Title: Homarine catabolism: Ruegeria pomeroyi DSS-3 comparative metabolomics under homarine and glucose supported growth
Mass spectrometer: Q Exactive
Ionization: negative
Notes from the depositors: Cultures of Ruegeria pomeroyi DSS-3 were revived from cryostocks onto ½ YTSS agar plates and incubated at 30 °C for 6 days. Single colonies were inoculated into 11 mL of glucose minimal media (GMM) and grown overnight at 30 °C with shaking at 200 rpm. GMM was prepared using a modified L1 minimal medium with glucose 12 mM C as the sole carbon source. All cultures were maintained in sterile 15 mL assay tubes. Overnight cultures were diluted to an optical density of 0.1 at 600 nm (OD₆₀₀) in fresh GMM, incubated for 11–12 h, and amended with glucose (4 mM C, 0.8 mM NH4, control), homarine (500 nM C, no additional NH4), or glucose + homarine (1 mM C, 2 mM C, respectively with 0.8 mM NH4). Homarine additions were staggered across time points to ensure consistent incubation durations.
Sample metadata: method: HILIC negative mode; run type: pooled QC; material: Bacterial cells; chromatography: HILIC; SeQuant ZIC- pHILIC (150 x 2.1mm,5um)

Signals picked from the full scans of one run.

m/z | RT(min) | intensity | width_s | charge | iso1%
78.918 | 0.04 | 1.7e5 | 2 | - | -
87.019 | 0.07 | 3.7e5 | 1 | - | -
112.998 | 0.07 | 3.6e5 | 1 | - | -
88.003 | 0.07 | 3.6e5 | 1 | - | -
73.028 | 0.07 | 2.5e5 | 1 | - | -
112.014 | 0.07 | 2.3e5 | 1 | - | -
115.003 | 0.07 | 1.5e5 | 1 | - | -
138.019 | 0.07 | 1.3e5 | 1 | - | -
89.023 | 0.07 | 1.3e5 | 1 | - | -
63.991 | 0.07 | 1.1e5 | 1 | - | -
148.014 | 0.07 | 1.1e5 | 1 | - | -
101.982 | 0.07 | 1.0e5 | 1 | - | -
164.082 | 0.07 | 7.1e4 | 1 | - | -
152.034 | 0.07 | 6.3e4 | 1 | - | -
255.233 | 0.07 | 3.8e5 | 1 | - | -
85.028 | 0.07 | 3.3e5 | 1 | - | -
283.264 | 0.07 | 2.9e5 | 1 | - | -
115.039 | 0.07 | 1.9e5 | 1 | - | -
102.055 | 0.07 | 1.5e5 | 1 | - | -
158.007 | 0.07 | 1.4e5 | 1 | - | -
87.044 | 0.07 | 1.3e5 | 1 | - | -
61.001 | 0.07 | 1.2e5 | 2 | - | -
71.024 | 0.07 | 1.0e5 | 1 | - | -
65.997 | 0.10 | 2.9e5 | 1 | - | -
63.961 | 0.10 | 2.5e5 | 1 | - | -
79.956 | 0.10 | 1.1e5 | 2 | - | -
141.000 | 0.10 | 1.0e5 | 2 | - | -
156.996 | 0.10 | 9.0e4 | 3 | - | -
125.035 | 0.11 | 3.7e5 | 1 | - | -
114.018 | 0.11 | 2.9e5 | 2 | - | -
134.035 | 0.11 | 2.9e5 | 1 | - | -
97.039 | 0.11 | 2.7e5 | 8 | - | -
84.008 | 0.11 | 2.6e5 | 1 | - | -
93.008 | 0.11 | 2.5e5 | 1 | - | -
121.040 | 0.11 | 2.5e5 | 3 | - | -
113.034 | 0.11 | 2.4e5 | 2 | - | -
110.024 | 0.11 | 2.3e5 | 1 | - | -
119.024 | 0.11 | 2.3e5 | 1 | - | -
100.003 | 0.11 | 2.3e5 | 2 | - | -
112.003 | 0.11 | 2.2e5 | 1 | - | -
123.019 | 0.11 | 2.1e5 | 2 | - | -
120.019 | 0.11 | 1.7e5 | 2 | - | -
94.029 | 0.11 | 1.5e5 | 1 | - | -
112.039 | 0.11 | 1.3e5 | 2 | - | -
126.018 | 0.11 | 1.2e5 | 2 | - | -
126.030 | 0.11 | 1.2e5 | 1 | - | -
127.014 | 0.11 | 1.1e5 | 2 | - | -
138.030 | 0.11 | 1.1e5 | 1 | - | -
102.018 | 0.11 | 1.0e5 | 2 | - | -
99.007 | 0.11 | 8.6e4 | 2 | - | -
94.992 | 0.11 | 8.6e4 | 2 | - | -
115.014 | 0.11 | 8.0e4 | 1 | - | -
139.050 | 0.11 | 7.8e4 | 4 | - | -
141.029 | 0.11 | 6.1e4 | 2 | - | -
113.023 | 0.11 | 5.9e4 | 2 | - | -
132.928 | 0.11 | 3.5e5 | 1 | - | -
80.916 | 0.11 | 3.4e5 | 2 | - | -
96.968 | 0.11 | 3.3e5 | 1 | - | -
161.893 | 0.11 | 3.3e5 | 1 | - | -
167.836 | 0.11 | 3.2e5 | 1 | - | -
88.003 | 0.11 | 3.0e5 | 3 | - | -
109.076 | 0.11 | 3.0e5 | 2 | - | -
248.973 | 0.11 | 3.0e5 | 1 | - | -
153.868 | 0.11 | 3.0e5 | 1 | - | -
158.892 | 0.11 | 2.7e5 | 1 | - | -
78.918 | 0.11 | 2.7e5 | 2 | - | -
164.895 | 0.11 | 2.7e5 | 1 | - | -
101.023 | 0.11 | 2.6e5 | 4 | - | -
112.998 | 0.11 | 2.6e5 | 16 | - | -
139.937 | 0.11 | 2.4e5 | 1 | - | -
63.991 | 0.11 | 2.3e5 | 2 | - | -
109.941 | 0.11 | 2.3e5 | 1 | - | -
161.913 | 0.11 | 2.2e5 | 1 | - | -
87.007 | 0.11 | 2.2e5 | 3 | - | -
132.867 | 0.11 | 2.1e5 | 1 | - | -
127.896 | 0.11 | 2.1e5 | 1 | - | -
171.831 | 0.11 | 1.9e5 | 1 | - | -
128.034 | 0.11 | 1.8e5 | 14 | - | -
311.295 | 0.11 | 1.8e5 | 1 | - | -
100.039 | 0.11 | 1.7e5 | 17 | - | -
138.889 | 0.11 | 1.7e5 | 1 | - | -
118.926 | 0.11 | 1.5e5 | 3 | - | -
62.984 | 0.11 | 1.4e5 | 2 | - | -
72.008 | 0.11 | 1.4e5 | 3 | - | -
160.913 | 0.11 | 1.3e5 | 1 | - | -
82.953 | 0.11 | 1.3e5 | 2 | - | -
69.008 | 0.11 | 1.3e5 | 6 | - | -
112.014 | 0.11 | 1.2e5 | 6 | - | -
157.914 | 0.11 | 1.2e5 | 2 | - | -
154.915 | 0.11 | 1.2e5 | 2 | - | -
125.928 | 0.11 | 1.2e5 | 1 | - | -
115.002 | 0.11 | 1.1e5 | 5 | - | -
71.013 | 0.11 | 1.1e5 | 2 | - | -
281.249 | 0.11 | 1.1e5 | 2 | - | -
87.019 | 0.11 | 1.1e5 | 5 | - | -
115.938 | 0.11 | 9.6e4 | 1 | - | -
269.248 | 0.11 | 9.5e4 | 2 | - | -
127.050 | 0.11 | 9.2e4 | 15 | - | -
121.028 | 0.11 | 8.9e4 | 5 | - | -
116.034 | 0.11 | 8.4e4 | 5 | - | -
299.259 | 0.11 | 8.3e4 | 1 | - | -
156.913 | 0.11 | 8.1e4 | 2 | - | -
141.937 | 0.11 | 8.1e4 | 1 | - | -
158.912 | 0.11 | 8.0e4 | 1 | - | -
297.243 | 0.11 | 7.9e4 | 1 | - | -
115.039 | 0.11 | 7.8e4 | 5 | - | -
138.940 | 0.11 | 7.4e4 | 2 | - | -
111.936 | 0.11 | 7.3e4 | 1 | - | -
98.955 | 0.11 | 7.1e4 | 2 | - | -
101.034 | 0.11 | 6.4e4 | 4 | - | -
146.045 | 0.11 | 6.1e4 | 1 | - | -
89.023 | 0.11 | 6.0e4 | 9 | - | -
88.039 | 0.12 | 3.2e5 | 10 | - | -
112.984 | 0.12 | 2.2e5 | 9 | - | -
93.033 | 0.12 | 1.8e5 | 12 | - | -
184.007 | 0.12 | 1.6e5 | 20 | - | -
61.017 | 0.12 | 1.3e5 | 2 | - | -
99.055 | 0.12 | 1.1e5 | 5 | - | -
61.001 | 0.12 | 1.0e5 | 6 | - | -
227.201 | 0.12 | 7.6e4 | 78 | - | -
82.960 | 0.12 | 5.9e4 | 2 | - | -
216.853 | 0.13 | 1.0e5 | 3 | - | -
129.029 | 0.13 | 6.3e4 | 6 | - | -
61.016 | 0.13 | 6.2e4 | 2 | - | -
68.013 | 0.13 | 2.9e5 | 10 | - | -
118.917 | 0.13 | 1.2e5 | 12 | - | -
108.055 | 0.13 | 1.2e5 | 9 | - | -
96.055 | 0.13 | 1.1e5 | 14 | - | -
112.050 | 0.13 | 7.6e4 | 5 | - | -
67.029 | 0.13 | 6.9e4 | 10 | - | -
194.905 | 0.14 | 2.2e5 | 6 | - | -
85.039 | 0.14 | 1.4e5 | 12 | - | -
98.948 | 0.15 | 2.5e5 | 3 | - | -
123.055 | 0.15 | 1.8e5 | 18 | - | -
111.055 | 0.15 | 1.4e5 | 10 | - | -
107.043 | 0.15 | 2.6e5 | 2 | - | -
146.071 | 0.15 | 1.0e5 | 1 | - | -
116.024 | 0.15 | 7.9e4 | 10 | - | -
198.078 | 0.15 | 7.8e4 | 2 | - | -
102.055 | 0.16 | 1.1e5 | 198 | - | -
214.081 | 0.17 | 8.1e4 | 2 | - | -
124.087 | 0.17 | 7.2e4 | 14 | - | -
157.051 | 0.18 | 1.4e5 | 8 | - | -
82.029 | 0.18 | 2.8e5 | 12 | - | -
110.035 | 0.18 | 2.6e5 | 15 | - | -
107.043 | 0.18 | 2.5e5 | 7 | - | -
95.024 | 0.18 | 1.4e5 | 12 | - | -
138.066 | 0.18 | 1.1e5 | 9 | - | -
115.002 | 0.19 | 6.4e4 | 11 | - | -
124.050 | 0.19 | 1.6e5 | 15 | - | -
177.077 | 0.20 | 7.9e4 | 8 | - | -
149.046 | 0.20 | 7.2e4 | 7 | - | -
92.024 | 0.21 | 3.5e5 | 8 | - | -
145.051 | 0.21 | 2.6e5 | 9 | 1 | 9
120.056 | 0.21 | 2.4e5 | 7 | - | -
121.051 | 0.21 | 2.0e5 | 3 | - | -
130.040 | 0.21 | 1.9e5 | 9 | - | -
133.051 | 0.21 | 1.9e5 | 8 | - | -
136.051 | 0.21 | 1.7e5 | 12 | - | -
118.040 | 0.21 | 1.5e5 | 8 | - | -
147.067 | 0.21 | 1.4e5 | 8 | - | -
171.067 | 0.21 | 1.4e5 | 9 | - | -
122.035 | 0.21 | 1.2e5 | 3 | - | -
159.067 | 0.21 | 1.2e5 | 10 | - | -
186.078 | 0.21 | 9.6e4 | 9 | - | -
144.056 | 0.21 | 8.1e4 | 6 | - | -
175.062 | 0.21 | 8.0e4 | 6 | - | -
189.077 | 0.21 | 6.2e4 | 5 | - | -
98.948 | 0.22 | 2.8e5 | 6 | - | -
150.066 | 0.22 | 1.3e5 | 9 | - | -
173.082 | 0.22 | 7.8e4 | 8 | - | -
105.045 | 0.23 | 2.4e5 | 7 | - | -
131.035 | 0.23 | 1.8e5 | 5 | - | -
163.062 | 0.23 | 1.4e5 | 9 | - | -
90.008 | 0.23 | 9.1e4 | 7 | - | -
162.066 | 0.23 | 8.1e4 | 9 | - | -
172.062 | 0.23 | 7.2e4 | 9 | - | -
119.060 | 0.23 | 6.2e4 | 5 | - | -
162.078 | 0.23 | 6.2e4 | 9 | - | -
76.969 | 0.23 | 3.8e5 | 14 | - | -
115.075 | 0.23 | 9.9e4 | 22 | - | -
122.035 | 0.24 | 1.0e5 | 1 | - | -
72.008 | 0.24 | 6.3e4 | 28 | - | -
86.023 | 0.24 | 2.7e5 | 4 | - | -
61.017 | 0.26 | 1.1e5 | 2 | - | -
158.007 | 0.26 | 1.4e5 | 272 | - | -
157.015 | 0.27 | 2.0e5 | 303 | - | -
101.060 | 0.27 | 9.5e4 | 48 | - | -
91.021 | 0.27 | 8.1e4 | 73 | - | -
122.035 | 0.28 | 9.8e4 | 3 | - | -
86.023 | 0.31 | 2.3e5 | 9 | 1 | 4
61.017 | 0.31 | 1.6e5 | 1 | - | -
226.054 | 0.31 | 1.3e5 | 128 | - | -
92.049 | 0.31 | 7.6e4 | 70 | - | -
80.964 | 0.32 | 3.5e5 | 8 | - | -
65.013 | 0.33 | 2.7e5 | 25 | - | -
146.965 | 0.36 | 1.1e5 | 29 | - | -
118.917 | 0.36 | 6.9e4 | 12 | - | -
85.039 | 0.36 | 6.8e4 | 8 | - | -
61.017 | 0.37 | 1.2e5 | 1 | - | -
